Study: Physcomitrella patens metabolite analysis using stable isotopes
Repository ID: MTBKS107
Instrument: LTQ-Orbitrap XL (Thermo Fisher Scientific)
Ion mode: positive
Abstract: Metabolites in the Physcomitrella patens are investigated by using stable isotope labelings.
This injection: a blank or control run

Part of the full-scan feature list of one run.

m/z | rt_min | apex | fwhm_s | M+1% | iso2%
182.985 | 17.17 | 2.3e5 | 16 | - | -
154.119 | 17.30 | 1.6e5 | 16 | - | -
154.119 | 17.56 | 1.5e5 | 36 | - | -
186.956 | 17.56 | 1.3e5 | 81 | - | -
158.961 | 17.56 | 1.0e5 | 133 | - | -
328.233 | 17.56 | 8.7e4 | 10 | 18 | -
300.202 | 17.56 | 6.6e4 | 10 | 9 | -
283.175 | 17.56 | 3.1e4 | 10 | - | -
158.003 | 17.60 | 1.1e5 | 34 | - | -
135.102 | 17.65 | 9.7e4 | 21 | 8 | -
182.985 | 17.73 | 2.1e5 | 31 | - | -
154.119 | 17.73 | 1.5e5 | 23 | - | -
171.149 | 17.78 | 1.5e5 | 60 | - | -
180.159 | 17.78 | 6.2e4 | 29 | 9 | -
342.212 | 17.86 | 4.6e4 | 13 | - | -
316.212 | 18.08 | 2.3e4 | 10 | - | -
171.149 | 18.29 | 1.5e5 | 57 | - | -
186.956 | 18.29 | 1.4e5 | 62 | - | -
199.988 | 18.29 | 5.0e4 | 296 | 4 | 5
344.228 | 18.38 | 1.2e5 | 10 | 15 | -
372.259 | 18.38 | 8.2e4 | 10 | - | -
327.201 | 18.38 | 2.9e4 | 10 | - | -
306.999 | 18.55 | 9.1e4 | 546 | - | -
209.048 | 18.55 | 3.4e4 | 13 | - | -
265.972 | 18.55 | 2.8e4 | 570 | - | -
324.069 | 18.55 | 2.5e4 | 31 | - | -
182.985 | 18.60 | 2.1e5 | 10 | - | -
141.959 | 18.64 | 9.5e4 | 49 | - | -
154.119 | 18.68 | 1.3e5 | 36 | - | -
386.239 | 18.73 | 3.6e4 | 10 | - | -
358.207 | 18.73 | 2.8e4 | 10 | - | -
186.956 | 18.81 | 1.4e5 | 39 | - | -
158.961 | 18.81 | 1.1e5 | 29 | - | -
158.003 | 18.81 | 1.1e5 | 29 | - | -
154.119 | 18.99 | 1.3e5 | 29 | - | -
158.961 | 19.07 | 1.0e5 | 29 | - | -
388.254 | 19.12 | 1.5e5 | 10 | 17 | -
416.286 | 19.12 | 7.3e4 | 10 | 18 | -
371.228 | 19.12 | 2.5e4 | 10 | - | -
195.088 | 19.25 | 5.9e5 | 52 | - | -
141.959 | 19.25 | 9.8e4 | 29 | - | -
316.212 | 19.25 | 3.1e4 | 13 | - | -
219.170 | 19.25 | 2.7e4 | 10 | - | -
174.113 | 19.25 | 2.2e4 | 10 | - | -
158.003 | 19.29 | 1.2e5 | 42 | - | -
182.985 | 19.46 | 2.3e5 | 112 | - | -
171.149 | 19.46 | 1.6e5 | 49 | - | -
154.119 | 19.46 | 1.4e5 | 16 | - | -
141.959 | 19.46 | 1.1e5 | 34 | - | -
402.234 | 19.46 | 4.0e4 | 10 | - | -
430.265 | 19.46 | 2.5e4 | 16 | - | -
158.961 | 19.64 | 1.3e5 | 54 | - | -
158.003 | 19.64 | 1.2e5 | 23 | - | -
227.983 | 19.64 | 4.6e4 | 1064 | 8 | -
171.149 | 19.68 | 1.5e5 | 96 | - | -
432.281 | 19.72 | 1.8e5 | 10 | 18 | -
460.312 | 19.72 | 8.4e4 | 10 | - | -
415.254 | 19.72 | 2.7e4 | 10 | - | -
149.045 | 19.98 | 6.0e4 | 26 | - | -
446.260 | 20.11 | 2.8e4 | 10 | - | -
186.956 | 20.20 | 1.5e5 | 41 | - | -
201.008 | 20.20 | 3.3e4 | 1226 | - | -
141.959 | 20.24 | 8.9e4 | 23 | - | -
459.280 | 20.24 | 2.1e4 | 10 | - | -
476.307 | 20.29 | 1.6e5 | 13 | 20 | -
504.338 | 20.29 | 6.4e4 | 10 | 28 | -
149.045 | 20.29 | 6.2e4 | 31 | - | -
238.201 | 20.37 | 7.1e4 | 31 | 12 | -
193.143 | 20.37 | 2.8e4 | 31 | 9 | -
158.003 | 20.41 | 1.2e5 | 15 | - | -
141.959 | 20.50 | 9.0e4 | 39 | - | -
195.088 | 20.59 | 6.1e5 | 114 | - | -
186.956 | 20.59 | 1.3e5 | 60 | - | -
158.003 | 20.59 | 1.2e5 | 29 | - | -
154.119 | 20.59 | 9.9e4 | 47 | - | -
490.286 | 20.63 | 2.8e4 | 10 | - | -
518.317 | 20.63 | 2.0e4 | 13 | - | -
158.961 | 20.72 | 1.1e5 | 60 | - | -
520.333 | 20.76 | 1.6e5 | 10 | 24 | -
548.364 | 20.76 | 5.2e4 | 10 | 24 | -
182.985 | 20.93 | 1.9e5 | 13 | - | -
182.985 | 21.11 | 2.0e5 | 26 | - | -
158.003 | 21.11 | 1.2e5 | 13 | - | -
534.312 | 21.11 | 2.5e4 | 10 | - | -
278.045 | 21.15 | 2.1e4 | 445 | - | -
564.359 | 21.19 | 1.4e5 | 13 | 22 | -
592.390 | 21.19 | 4.1e4 | 10 | - | -
158.003 | 21.24 | 1.1e5 | 26 | - | -
290.196 | 21.24 | 3.8e4 | 26 | 15 | -
276.180 | 21.28 | 2.7e4 | 10 | - | -
149.045 | 21.45 | 7.1e4 | 320 | - | -
195.088 | 21.50 | 6.0e5 | 10 | - | -
608.385 | 21.58 | 6.4e4 | 10 | 25 | -
386.015 | 21.58 | 4.8e4 | 249 | 22 | -
246.170 | 21.58 | 2.3e4 | 23 | 12 | 13
262.165 | 21.67 | 2.3e4 | 52 | 15 | -
171.149 | 21.71 | 1.3e5 | 42 | - | -
302.020 | 21.76 | 6.3e4 | 468 | - | -
233.186 | 21.89 | 2.7e5 | 13 | 12 | -
188.128 | 21.89 | 2.0e5 | 13 | 10 | -
290.196 | 21.93 | 4.0e4 | 21 | - | -
652.411 | 21.93 | 2.6e4 | 10 | - | -
357.061 | 21.97 | 3.2e4 | 241 | - | -
171.149 | 22.02 | 1.4e5 | 29 | - | -
318.191 | 22.23 | 7.9e4 | 21 | 19 | -
332.207 | 22.28 | 2.4e4 | 137 | 19 | -
171.149 | 22.36 | 1.4e5 | 67 | - | -
158.003 | 22.36 | 1.2e5 | 13 | - | -
376.233 | 22.36 | 2.3e4 | 51 | 20 | -
186.956 | 22.40 | 1.2e5 | 33 | - | -
182.985 | 22.45 | 2.1e5 | 73 | - | -
232.980 | 22.75 | 1.4e5 | 26 | 6 | 3
182.985 | 22.83 | 2.0e5 | 74 | - | -
141.958 | 22.83 | 9.4e4 | 114 | - | -
306.191 | 23.05 | 4.1e4 | 28 | 16 | -
195.087 | 23.18 | 5.8e5 | 33 | - | -
364.233 | 23.35 | 3.4e4 | 48 | - | -
195.087 | 23.47 | 6.0e5 | 25 | - | -
223.063 | 23.60 | 2.6e5 | 142 | - | -
186.956 | 23.60 | 1.3e5 | 66 | - | -
158.961 | 23.60 | 9.6e4 | 66 | - | -
217.191 | 23.77 | 1.1e5 | 18 | 10 | -
172.133 | 23.77 | 9.7e4 | 18 | 9 | -
171.149 | 23.86 | 1.3e5 | 18 | - | -
182.190 | 23.86 | 3.5e4 | 10 | - | -
294.191 | 23.90 | 2.7e4 | 20 | 13 | -
158.003 | 23.94 | 1.1e5 | 18 | - | -
251.185 | 24.02 | 2.8e4 | 73 | 14 | -
171.149 | 24.07 | 1.3e5 | 20 | - | -
141.958 | 24.07 | 8.6e4 | 23 | - | -
296.243 | 24.07 | 2.7e4 | 58 | 14 | -
195.087 | 24.11 | 6.1e5 | 78 | - | -
241.203 | 24.15 | 3.1e4 | 10 | - | -
158.003 | 24.40 | 1.1e5 | 17 | - | -
202.144 | 24.44 | 3.0e4 | 12 | - | -
247.201 | 24.48 | 3.2e4 | 12 | - | -
171.149 | 24.57 | 1.3e5 | 37 | - | -
141.958 | 24.77 | 9.2e4 | 15 | - | -
182.985 | 24.81 | 2.0e5 | 131 | - | -
110.020 | 24.81 | 5.0e4 | 479 | - | -
186.956 | 25.02 | 1.2e5 | 69 | - | -
158.961 | 25.02 | 9.4e4 | 132 | - | -
352.233 | 25.15 | 3.6e4 | 62 | - | -
294.191 | 25.27 | 2.3e4 | 20 | 17 | -
195.087 | 25.48 | 5.8e5 | 37 | - | -
438.332 | 25.72 | 2.4e4 | 22 | 24 | -
195.087 | 25.76 | 5.9e5 | 17 | - | -
141.958 | 25.76 | 8.7e4 | 49 | - | -
252.046 | 25.76 | 2.0e4 | 411 | - | -
141.958 | 26.00 | 7.9e4 | 71 | - | -
195.087 | 26.04 | 5.8e5 | 22 | - | -
223.063 | 26.04 | 4.9e5 | 144 | - | -
246.170 | 26.04 | 2.0e4 | 34 | 15 | -
158.003 | 26.25 | 1.3e5 | 83 | 5 | -
163.133 | 26.37 | 1.4e5 | 10 | 10 | -
208.190 | 26.37 | 3.9e4 | 12 | - | -
195.087 | 26.41 | 5.5e5 | 44 | - | -
182.985 | 26.53 | 1.8e5 | 54 | - | -
171.149 | 26.53 | 1.2e5 | 39 | - | -
186.956 | 26.81 | 1.3e5 | 51 | - | -
216.159 | 26.90 | 3.4e4 | 12 | - | -
302.196 | 26.94 | 3.4e4 | 39 | - | -
261.217 | 26.94 | 2.9e4 | 12 | - | -
186.956 | 26.98 | 1.2e5 | 70 | - | -
252.217 | 27.10 | 8.8e5 | 12 | 13 | 1
207.159 | 27.10 | 4.4e5 | 12 | 10 | -
224.185 | 27.10 | 2.2e5 | 12 | 11 | -
151.096 | 27.10 | 2.5e4 | 17 | - | -
195.087 | 27.17 | 5.4e5 | 17 | - | -
158.003 | 27.17 | 1.2e5 | 38 | - | -
199.029 | 27.21 | 3.9e4 | 1089 | - | -
274.201 | 27.25 | 1.9e4 | 34 | - | -
182.985 | 27.30 | 1.7e5 | 67 | - | -
195.087 | 27.54 | 5.5e5 | 41 | - | -
158.003 | 27.54 | 1.2e5 | 22 | - | -
141.958 | 27.54 | 7.6e4 | 63 | - | -
290.196 | 27.66 | 2.6e4 | 39 | 16 | -
296.243 | 27.74 | 3.4e4 | 17 | 12 | -
173.030 | 27.82 | 2.5e4 | 1035 | - | -
195.087 | 28.02 | 5.2e5 | 10 | - | -
195.087 | 28.18 | 5.1e5 | 48 | - | -
182.985 | 28.30 | 1.8e5 | 36 | - | -
171.149 | 28.30 | 1.1e5 | 48 | - | -
232.980 | 28.30 | 5.0e4 | 31 | - | -
280.227 | 28.42 | 4.3e4 | 12 | - | -
219.174 | 28.54 | 2.7e4 | 12 | - | -
404.264 | 28.74 | 2.3e4 | 92 | - | -
182.985 | 28.90 | 1.9e5 | 24 | - | -
141.958 | 29.02 | 8.7e4 | 191 | 3 | -
318.227 | 29.23 | 2.6e4 | 29 | 17 | -
158.003 | 29.27 | 9.5e4 | 27 | - | -
348.238 | 29.39 | 1.9e4 | 99 | - | -
370.306 | 29.51 | 5.1e5 | 12 | 21 | -
325.248 | 29.51 | 3.7e5 | 12 | 19 | -
195.088 | 29.71 | 4.0e5 | 15 | - | -
195.087 | 29.79 | 4.6e5 | 41 | - | -
158.003 | 29.79 | 1.0e5 | 63 | - | -
346.222 | 29.95 | 2.8e4 | 80 | 20 | -
223.067 | 29.99 | 1.9e4 | 32 | - | -
541.432 | 30.07 | 2.1e4 | 10 | - | -
264.232 | 30.20 | 3.6e5 | 12 | 17 | -
224.063 | 30.20 | 1.3e5 | 587 | 3 | 7
219.174 | 30.20 | 5.9e4 | 12 | 12 | -
308.258 | 30.20 | 4.9e4 | 12 | - | -
225.060 | 30.28 | 9.1e4 | 401 | 6 | 4
223.063 | 30.32 | 9.2e5 | 423 | - | -
182.985 | 30.40 | 1.6e5 | 19 | - | -
224.067 | 30.56 | 5.9e4 | 400 | - | -
195.087 | 30.60 | 4.6e5 | 31 | - | -
336.253 | 30.64 | 4.5e4 | 10 | - | -
241.074 | 30.72 | 2.0e4 | 361 | - | -
371.315 | 30.96 | 1.9e4 | 659 | - | -
223.059 | 31.08 | 1.9e4 | 36 | - | -
376.038 | 31.16 | 2.4e4 | 380 | - | -
132.003 | 31.16 | 2.1e4 | 932 | - | -
335.012 | 31.16 | 2.0e4 | 385 | 17 | -
186.956 | 31.20 | 1.4e5 | 491 | 5 | -
158.961 | 31.20 | 9.3e4 | 191 | 2 | -
167.013 | 31.20 | 2.4e4 | 56 | - | -
314.211 | 31.29 | 2.0e4 | 10 | - | -
334.222 | 31.41 | 2.5e4 | 51 | 19 | -
195.087 | 31.45 | 4.7e5 | 54 | - | -
182.985 | 31.45 | 1.8e5 | 44 | - | -
171.149 | 31.45 | 9.2e4 | 29 | - | -
158.003 | 31.45 | 9.0e4 | 15 | - | -
289.248 | 31.53 | 2.5e4 | 12 | - | -
244.190 | 31.57 | 6.7e4 | 12 | 13 | -
290.248 | 31.61 | 2.5e4 | 10 | - | -
182.985 | 31.73 | 1.7e5 | 24 | - | -
141.958 | 31.89 | 7.4e4 | 573 | - | -
195.087 | 32.18 | 4.2e5 | 49 | - | -
445.317 | 32.39 | 5.6e4 | 10 | - | -
334.274 | 32.43 | 3.0e4 | 10 | - | -
434.169 | 32.72 | 2.3e4 | 577 | - | -
182.985 | 33.05 | 1.6e5 | 24 | - | -
445.317 | 33.21 | 2.5e4 | 10 | 30 | -
182.985 | 33.42 | 1.7e5 | 59 | - | -
392.264 | 33.42 | 2.3e4 | 131 | 24 | -
158.003 | 33.66 | 7.5e4 | 66 | - | -
334.274 | 33.66 | 2.5e4 | 10 | - | -
350.217 | 34.03 | 2.2e4 | 29 | 16 | -
182.985 | 34.40 | 1.6e5 | 30 | - | -
237.185 | 34.60 | 2.2e4 | 15 | - | -
154.990 | 34.89 | 4.9e4 | 1414 | - | -
158.003 | 34.93 | 6.3e4 | 146 | - | -
230.248 | 35.01 | 5.4e4 | 12 | 17 | -
195.087 | 35.09 | 3.4e5 | 91 | - | -
315.093 | 35.14 | 8.7e4 | 436 | - | -
110.020 | 35.14 | 6.9e4 | 691 | - | -
297.082 | 35.18 | 2.5e5 | 469 | - | -
298.082 | 35.18 | 5.0e4 | 438 | - | -
182.985 | 35.26 | 1.6e5 | 161 | - | -
228.268 | 35.30 | 7.0e4 | 12 | 17 | -
102.091 | 35.34 | 3.7e4 | 1407 | - | -
316.093 | 35.51 | 1.9e4 | 401 | - | -
228.195 | 35.55 | 1.7e5 | 20 | 13 | -
273.253 | 35.55 | 1.1e5 | 20 | 16 | -
432.238 | 35.55 | 1.0e5 | 12 | 25 | -
387.180 | 35.55 | 1.9e4 | 12 | - | -
223.063 | 36.08 | 5.9e5 | 99 | - | -
299.079 | 36.21 | 3.1e4 | 443 | - | -
508.188 | 36.33 | 6.4e4 | 600 | 25 | -
255.159 | 36.54 | 2.5e4 | 13 | - | -
300.217 | 36.54 | 2.2e4 | 15 | - | -
195.088 | 36.58 | 2.7e5 | 175 | - | -
241.567 | 37.03 | 8.1e4 | 13 | 29 | -
474.249 | 37.03 | 5.6e4 | 15 | 28 | -
165.076 | 37.03 | 4.6e4 | 10 | - | -
221.053 | 37.03 | 2.7e4 | 10 | 24 | -
369.170 | 37.03 | 2.7e4 | 10 | 20 | -
281.102 | 37.03 | 2.4e4 | 10 | - | -
477.076 | 37.03 | 1.9e4 | 10 | - | -
432.238 | 37.07 | 4.2e6 | 15 | 27 | 3
404.207 | 37.07 | 1.3e6 | 13 | 23 | 2
387.180 | 37.07 | 1.2e6 | 10 | 25 | 2
790.380 | 37.07 | 1.5e5 | 10 | 50 | 12
418.223 | 37.07 | 7.6e4 | 15 | 26 | -
267.123 | 37.07 | 5.6e4 | 13 | 15 | -
285.133 | 37.07 | 4.8e4 | 10 | - | -
409.162 | 37.07 | 4.3e4 | 10 | 23 | -
460.270 | 37.07 | 4.1e4 | 15 | 29 | -
105.070 | 37.07 | 3.1e4 | 8 | - | -
488.264 | 37.07 | 3.0e4 | 10 | 31 | -
487.105 | 37.07 | 2.7e4 | 10 | 28 | -
121.065 | 37.07 | 2.4e4 | 10 | - | -
432.252 | 37.10 | 4.0e4 | 13 | 16 | -
348.326 | 37.17 | 4.1e4 | 9 | 22 | -
249.206 | 37.21 | 1.2e6 | 21 | 14 | 1
294.264 | 37.21 | 1.2e6 | 21 | 16 | 1
266.233 | 37.21 | 3.7e5 | 19 | 13 | 1
173.154 | 37.21 | 5.3e4 | 21 | 12 | -
280.248 | 37.21 | 2.5e4 | 21 | 18 | -
271.188 | 37.25 | 3.0e4 | 21 | 12 | -
517.388 | 37.38 | 5.1e4 | 58 | - | -
489.357 | 37.38 | 2.7e4 | 33 | 26 | -
432.238 | 37.98 | 1.3e5 | 13 | 27 | -
387.180 | 37.98 | 5.0e4 | 13 | 24 | -
357.217 | 38.66 | 4.9e4 | 13 | 18 | -
533.383 | 38.75 | 4.5e4 | 34 | 22 | -
432.238 | 38.75 | 3.2e4 | 13 | 24 | -
391.109 | 38.79 | 3.3e4 | 502 | - | -
110.020 | 38.92 | 6.2e4 | 337 | - | -
195.088 | 39.36 | 2.1e5 | 49 | - | -
329.005 | 39.36 | 2.0e4 | 18 | - | -
327.008 | 39.40 | 2.1e4 | 18 | - | -
389.112 | 39.79 | 1.9e5 | 561 | - | -
561.415 | 39.79 | 7.6e4 | 65 | 26 | 5
357.246 | 39.79 | 1.9e4 | 185 | - | -
376.264 | 39.92 | 2.2e4 | 10 | - | -
195.088 | 40.01 | 1.9e5 | 52 | - | -
454.368 | 40.01 | 5.6e4 | 10 | - | -
390.111 | 40.22 | 4.9e4 | 534 | - | -
288.253 | 40.35 | 7.3e4 | 13 | 16 | -
468.384 | 40.74 | 5.1e4 | 13 | 32 | -
358.295 | 41.00 | 2.2e4 | 260 | 26 | -
195.088 | 41.09 | 1.8e5 | 49 | - | -
279.126 | 41.17 | 7.8e4 | 645 | - | -
167.055 | 41.22 | 2.1e4 | 545 | - | -
605.441 | 41.26 | 3.1e4 | 59 | 39 | -
182.985 | 41.30 | 8.2e4 | 132 | 6 | -
244.191 | 41.56 | 3.7e4 | 83 | - | -
431.385 | 41.56 | 3.6e4 | 77 | 26 | -
228.196 | 41.56 | 2.8e4 | 77 | 15 | -
195.088 | 41.90 | 1.6e5 | 95 | - | -
358.368 | 42.46 | 3.6e4 | 15 | 26 | -
649.467 | 42.46 | 2.3e4 | 64 | - | -
385.379 | 42.51 | 3.8e4 | 10 | 22 | -
374.363 | 42.55 | 3.8e4 | 13 | 18 | -
440.410 | 42.68 | 3.1e4 | 10 | - | -
223.064 | 42.72 | 1.5e5 | 114 | - | -
345.282 | 42.72 | 2.5e4 | 736 | - | -
281.248 | 42.72 | 2.0e4 | 437 | - | -
382.316 | 42.76 | 2.5e4 | 23 | 18 | -
326.378 | 42.98 | 6.5e4 | 13 | 24 | -
341.251 | 42.98 | 2.9e4 | 316 | - | -
404.319 | 42.98 | 2.5e4 | 313 | 32 | -
693.493 | 43.11 | 2.6e4 | 57 | 38 | -
480.157 | 43.32 | 8.9e4 | 548 | - | -
540.426 | 43.45 | 3.9e4 | 10 | - | -
463.131 | 43.50 | 2.2e5 | 528 | 4 | -
582.207 | 43.50 | 1.4e5 | 712 | 32 | 24
481.156 | 43.50 | 2.0e4 | 538 | - | -
279.159 | 43.93 | 2.1e4 | 16 | - | -
464.130 | 44.14 | 5.4e4 | 497 | - | -
200.201 | 44.23 | 2.0e5 | 8 | 15 | -
465.128 | 44.31 | 4.4e4 | 507 | - | -
445.120 | 44.44 | 6.8e4 | 787 | 26 | -
223.064 | 44.57 | 7.9e4 | 20 | - | -
532.355 | 44.78 | 4.9e5 | 40 | 33 | 5
487.298 | 44.78 | 6.2e4 | 40 | 30 | -
504.324 | 44.78 | 6.0e4 | 43 | 31 | -
577.413 | 44.78 | 3.2e4 | 43 | 28 | -
574.366 | 44.78 | 2.0e4 | 40 | 37 | -
588.382 | 44.82 | 2.1e4 | 40 | 39 | -
195.088 | 44.86 | 2.3e5 | 197 | - | -
471.246 | 44.86 | 1.2e5 | 472 | 21 | -
338.342 | 44.86 | 3.8e4 | 10 | - | -
207.159 | 44.86 | 3.0e4 | 10 | - | -
111.020 | 44.86 | 2.3e4 | 517 | - | -
201.008 | 44.86 | 2.1e4 | 15 | - | -
252.217 | 44.86 | 2.1e4 | 10 | - | -
223.064 | 44.91 | 7.4e4 | 419 | - | -
468.441 | 45.03 | 5.5e4 | 10 | - | -
440.358 | 45.12 | 4.1e4 | 23 | 26 | -
330.264 | 45.20 | 2.1e4 | 13 | - | -
316.248 | 45.37 | 3.6e4 | 13 | 18 | -
361.306 | 45.41 | 2.2e4 | 15 | 27 | -
267.172 | 45.58 | 1.1e5 | 15 | 13 | -
312.230 | 45.58 | 3.6e4 | 15 | - | -
342.300 | 45.63 | 2.3e4 | 15 | 15 | -
207.159 | 45.71 | 2.2e4 | 10 | - | -
316.285 | 45.88 | 6.5e4 | 13 | 17 | -
568.457 | 45.93 | 8.2e4 | 10 | 40 | -
427.390 | 46.05 | 3.2e4 | 13 | - | -
223.988 | 46.31 | 6.0e4 | 629 | - | -
301.216 | 46.73 | 2.3e4 | 15 | - | -
303.232 | 47.07 | 4.1e4 | 15 | 20 | -
498.400 | 47.16 | 6.0e4 | 28 | 27 | -
343.266 | 47.16 | 5.2e4 | 528 | - | -
550.280 | 47.38 | 2.3e4 | 10 | - | -
555.176 | 47.55 | 1.7e5 | 350 | - | -
520.138 | 47.55 | 3.1e4 | 332 | - | -
372.101 | 47.75 | 6.8e4 | 496 | - | -
313.227 | 47.84 | 2.4e4 | 12 | - | -
338.342 | 47.88 | 1.2e6 | 55 | 23 | 3
538.149 | 47.96 | 2.6e4 | 316 | - | -
539.146 | 47.96 | 2.1e4 | 309 | 30 | -
329.287 | 48.00 | 3.3e4 | 445 | - | -
438.285 | 48.00 | 2.2e4 | 15 | - | -
519.139 | 48.05 | 9.3e4 | 381 | - | -
521.136 | 48.09 | 2.3e4 | 357 | - | -
537.150 | 48.25 | 8.5e4 | 389 | - | -
557.172 | 48.25 | 2.9e4 | 329 | - | -
343.332 | 48.25 | 2.6e4 | 13 | - | -
298.274 | 48.25 | 2.1e4 | 15 | - | -
368.425 | 48.38 | 1.9e4 | 37 | 34 | -
279.159 | 48.47 | 3.8e4 | 29 | - | -
149.023 | 48.51 | 2.5e4 | 26 | - | -
554.176 | 48.73 | 4.7e5 | 373 | - | -
371.101 | 48.73 | 2.8e5 | 503 | - | -
